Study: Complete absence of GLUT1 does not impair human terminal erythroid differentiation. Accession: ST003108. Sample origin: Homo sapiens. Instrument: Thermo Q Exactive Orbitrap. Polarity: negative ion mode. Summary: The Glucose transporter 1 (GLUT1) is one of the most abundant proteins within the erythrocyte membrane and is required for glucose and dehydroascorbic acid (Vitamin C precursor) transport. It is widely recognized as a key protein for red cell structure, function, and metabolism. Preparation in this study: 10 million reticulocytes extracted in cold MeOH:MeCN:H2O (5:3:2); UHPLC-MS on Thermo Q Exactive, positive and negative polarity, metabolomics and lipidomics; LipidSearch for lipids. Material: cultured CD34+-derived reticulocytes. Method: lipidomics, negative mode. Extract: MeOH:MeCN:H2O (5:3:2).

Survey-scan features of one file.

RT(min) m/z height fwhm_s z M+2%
0.79 164.071 3.0e4 8 - -
0.79 165.102 2.7e4 62 - -
0.79 250.120 2.6e4 31 - -
0.79 235.120 1.8e4 30 - -
0.79 266.151 1.7e4 22 - -
0.79 195.077 1.5e4 12 - -
0.79 143.082 1.4e4 12 - -
0.79 154.106 1.3e4 3 - -
0.79 132.922 1.3e4 18 - -
0.79 218.958 1.2e4 6 - -
0.80 127.086 9.2e4 51 - -
0.80 236.140 4.9e4 47 - -
0.80 132.055 4.8e4 45 - -
0.80 311.150 3.4e4 8 - -
0.80 146.071 3.0e4 46 - -
0.80 159.067 2.7e4 41 - -
0.80 133.039 2.5e4 54 - -
0.80 183.077 2.4e4 52 - -
0.80 127.050 2.2e4 31 - -
0.80 140.082 2.2e4 28 - -
0.80 252.135 1.9e4 14 - -
0.80 137.034 1.8e4 30 - -
0.80 177.859 1.4e5 27 - -
0.80 174.860 1.3e5 27 - -
0.80 153.066 4.3e4 60 - -
0.80 235.170 3.9e4 5 - -
0.80 205.109 3.7e4 42 - -
0.80 367.130 3.1e4 4 - -
0.80 192.077 2.6e4 44 - -
0.80 232.109 1.6e4 28 - -
0.80 152.034 1.6e4 4 - -
0.80 233.104 1.4e4 10 - -
0.80 173.071 1.3e4 11 - -
0.80 156.056 1.1e4 3 - -
0.80 213.847 1.1e4 3 - -
0.81 331.153 1.0e5 4 1 -
0.81 182.856 6.8e4 27 - -
0.81 345.147 4.0e4 4 - -
0.81 347.127 3.4e4 4 - -
0.81 164.348 2.7e4 4 - -
0.81 261.136 1.9e4 27 - -
0.81 282.179 1.9e4 7 - -
0.81 152.886 1.7e4 13 - -
0.81 409.096 1.5e4 3 - -
0.81 159.055 1.2e4 4 - -
0.82 237.974 1.6e4 8 - -
0.82 240.059 1.3e4 12 - -
0.82 179.859 8.2e4 27 - -
0.82 375.179 3.3e4 6 - -
0.82 179.093 2.0e4 31 - -
0.82 265.144 1.5e4 4 - -
0.82 875.145 1.3e4 9 - -
0.82 612.147 1.2e4 3 - -
0.82 176.092 1.1e4 9 - -
0.82 594.122 1.1e4 2 - -
0.82 218.129 1.0e4 3 - -
0.83 178.858 1.4e5 27 - -
0.83 150.066 1.2e5 42 - -
0.83 206.093 5.1e4 13 - -
0.83 166.098 4.7e4 48 - -
0.83 212.104 3.8e4 65 - -
0.83 202.098 3.3e4 48 - -
0.83 257.151 2.1e4 31 - -
0.83 249.135 1.9e4 14 - -
0.83 270.146 1.8e4 28 - -
0.83 147.066 1.7e4 27 - -
0.83 177.066 1.6e4 27 - -
0.83 371.066 1.5e4 9 - -
0.83 226.144 1.5e4 13 - -
0.83 184.108 1.3e4 5 - -
0.83 270.215 1.2e4 6 - -
0.83 287.994 9.8e3 4 - -
0.84 329.137 2.3e4 3 - -
0.84 234.158 1.4e4 6 - -
0.84 165.085 1.1e4 5 - -
0.85 228.168 1.5e4 7 - -
0.85 182.861 8.7e4 27 - -
0.85 212.849 8.5e4 27 - -
0.85 210.848 5.5e4 27 - -
0.85 277.145 1.7e4 3 - -
0.86 179.856 3.9e4 27 - -
0.86 271.191 2.8e4 5 - -
0.86 223.097 2.3e4 8 - -
0.86 246.125 1.7e4 26 - -
0.86 168.835 1.1e4 4 - -
0.87 269.140 1.4e4 2 - -
0.87 132.044 1.1e4 3 - -
0.87 280.978 1.1e4 4 - -
0.87 193.854 1.9e4 18 - -
0.87 341.161 1.6e4 4 - -
0.88 179.107 1.8e4 5 - -
0.88 187.009 1.4e4 10 - -
0.88 177.091 1.1e4 3 - -
0.89 251.165 6.3e4 9 - -
0.89 180.855 4.2e4 27 - -
0.89 201.021 2.0e4 3 - -
0.89 157.035 2.0e4 28 - -
0.89 141.011 1.7e4 12 - -
0.89 319.192 1.4e4 3 - -
0.89 245.140 1.1e4 4 - -
0.89 133.051 1.0e4 2 - -
0.90 295.155 6.5e4 5 1 -
0.90 139.087 4.2e4 66 - -
0.90 171.077 1.8e4 28 - -
0.90 172.105 1.6e4 13 - -
0.90 221.104 1.5e4 5 - -
0.90 154.106 1.0e4 7 - -
0.90 307.191 1.3e4 3 - -
0.90 323.187 1.3e4 3 - -
0.90 306.956 1.1e4 3 - -
0.91 309.185 2.5e4 3 - -
0.91 394.148 2.2e4 4 - -
0.91 309.194 1.1e4 2 - -
0.91 173.092 1.1e4 4 - -
0.92 407.148 2.9e4 6 - -
0.92 473.177 1.6e4 3 - -
0.92 241.119 1.3e4 5 - -
0.92 372.166 3.5e4 4 - -
0.92 242.005 9.6e3 3 - -
0.93 176.858 9.7e4 27 - -
0.93 279.160 4.7e4 14 - -
0.93 369.192 2.1e4 3 - -
0.93 157.051 1.9e4 30 - -
0.93 189.979 1.6e4 5 - -
0.93 257.240 1.6e4 13 - -
0.93 283.192 1.3e4 5 - -
0.93 265.181 1.2e5 4 1 -
0.93 207.113 5.0e4 66 - -
0.93 267.160 3.8e4 4 - -
0.93 214.851 3.6e4 27 - -
0.93 248.174 1.7e4 5 - -
0.93 204.026 1.3e4 13 - -
0.93 170.093 1.1e4 8 - -
0.93 132.867 1.1e4 7 - -
0.93 240.135 1.0e4 3 - -
0.95 289.145 1.6e5 4 1 -
0.95 229.180 3.5e4 8 - -
0.95 271.228 1.3e4 10 - -
0.95 237.136 1.3e4 4 - -
0.95 212.845 9.7e3 6 - -
0.96 215.165 4.2e4 6 - -
0.96 402.177 3.9e4 3 - -
0.97 206.850 5.0e4 27 - -
0.97 221.118 4.9e4 9 - -
0.97 214.846 2.8e4 27 - -
0.97 150.055 1.8e4 15 - -
0.98 169.122 1.7e5 6 - -
0.98 211.850 3.1e4 26 - -
0.98 184.858 3.0e4 26 - -
0.98 147.055 2.8e4 56 - -
0.98 153.868 2.8e4 19 - -
0.98 178.977 2.8e4 37 - -
0.98 231.125 2.4e4 42 - -
0.98 154.097 2.4e4 56 - -
0.98 156.066 2.1e4 63 - -
0.99 292.650 1.7e5 3 - -
0.99 451.165 1.3e5 4 - -
0.99 611.145 1.2e5 6 1 -
0.99 219.175 9.5e4 5 - -
0.99 151.087 8.6e4 47 - -
0.99 315.158 8.3e4 4 - -
0.99 125.071 7.8e4 51 - -
0.99 176.980 7.0e4 42 - -
0.99 236.483 7.0e4 4 - -
0.99 397.161 6.8e4 3 - -
0.99 191.107 5.5e4 6 - -
0.99 148.050 5.4e4 47 - -
0.99 137.891 5.1e4 7 - -
0.99 150.888 4.9e4 22 - -
0.99 188.082 4.9e4 43 - -
0.99 155.082 4.8e4 66 - -
0.99 196.108 4.7e4 5 - -
0.99 283.166 4.6e4 31 - -
0.99 171.113 4.6e4 9 - -
0.99 172.097 4.4e4 31 - -
0.99 207.102 4.0e4 4 - -
0.99 469.055 4.0e4 4 - -
0.99 179.082 3.9e4 62 - -
0.99 238.118 3.9e4 4 - -
0.99 225.124 3.8e4 25 - -
0.99 250.156 3.6e4 11 - -
0.99 967.196 3.2e4 64 - -
0.99 255.135 3.2e4 64 - -
0.99 188.128 3.1e4 24 - -
0.99 246.101 3.1e4 5 - -
0.99 152.082 3.0e4 44 - -
0.99 185.092 2.9e4 39 - -
0.99 470.056 2.8e4 4 - -
0.99 275.151 2.8e4 9 - -
0.99 168.113 2.6e4 24 - -
0.99 243.125 2.3e4 32 - -
0.99 142.086 2.1e4 22 - -
0.99 219.113 2.0e4 36 - -
0.99 154.050 1.9e4 62 - -
0.99 174.933 1.9e4 56 - -
1.01 361.164 1.8e5 4 - -
1.01 205.122 1.6e5 4 - -
1.01 473.239 1.6e5 4 - -
1.01 413.135 1.5e5 4 - -
1.01 410.114 1.4e5 4 - -
